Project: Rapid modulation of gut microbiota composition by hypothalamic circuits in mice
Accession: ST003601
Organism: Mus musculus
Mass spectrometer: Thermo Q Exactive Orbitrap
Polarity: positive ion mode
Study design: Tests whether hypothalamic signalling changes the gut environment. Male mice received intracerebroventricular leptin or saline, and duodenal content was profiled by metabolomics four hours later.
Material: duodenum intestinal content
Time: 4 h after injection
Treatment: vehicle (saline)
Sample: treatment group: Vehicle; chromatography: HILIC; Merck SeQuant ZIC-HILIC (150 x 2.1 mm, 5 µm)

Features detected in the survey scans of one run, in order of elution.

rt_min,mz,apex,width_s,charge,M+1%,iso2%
26.48,74.0965,1.2e6,22,-,-,-
26.48,72.0809,4.1e5,48,-,-,-
26.48,348.0701,3.8e4,128,-,-,-
26.53,211.9519,3.9e4,93,-,-,-
26.53,81.0259,3.9e4,19,-,-,-
26.58,67.0419,4.2e5,231,-,-,-
26.58,208.9184,1.8e5,218,-,-,-
26.64,62.0603,4.2e5,22,-,-,-
26.69,199.9173,4.0e4,225,-,-,-
26.85,60.0447,2.9e5,125,-,-,-
26.91,137.0459,1.5e6,39,-,-,-
26.91,74.0965,1.1e6,48,-,-,-
26.91,148.9935,7.2e5,257,-,-,-
26.91,213.9829,2.4e5,260,-,-,-
26.91,83.0399,2.0e5,32,-,-,-
26.91,292.2268,3.8e4,32,-,-,-
26.96,66.0340,2.5e5,74,-,-,-
26.96,172.9564,2.1e5,266,-,-,-
26.96,165.9255,1.9e5,244,-,-,-
26.96,241.0018,1.4e5,190,-,-,-
26.96,215.9796,7.1e4,225,-,-,-
27.01,223.9884,1.2e5,173,-,-,-
27.01,138.9954,7.5e4,161,-,-,-
27.01,249.8440,5.6e4,145,-,-,-
27.01,95.0635,5.5e4,61,-,-,-
27.01,130.1087,5.1e4,225,-,-,-
27.07,81.0649,5.5e4,42,-,-,-
27.07,224.8922,3.6e4,170,-,-,-
27.07,212.1030,3.6e4,251,-,-,-
27.12,266.8768,3.9e4,196,-,-,-
27.23,123.0553,7.8e5,35,-,-,-
27.23,61.0399,3.5e5,122,-,-,-
27.23,181.8994,6.7e4,215,-,-,-
27.23,174.9534,6.6e4,206,-,-,-
27.23,247.8470,5.1e4,142,-,-,-
27.28,107.9669,1.6e6,196,-,-,-
27.28,94.0526,5.1e5,186,-,-,-
27.28,72.0809,4.3e5,13,-,-,-
27.28,60.0811,3.2e5,219,-,-,-
27.28,114.0337,5.1e4,93,-,-,-
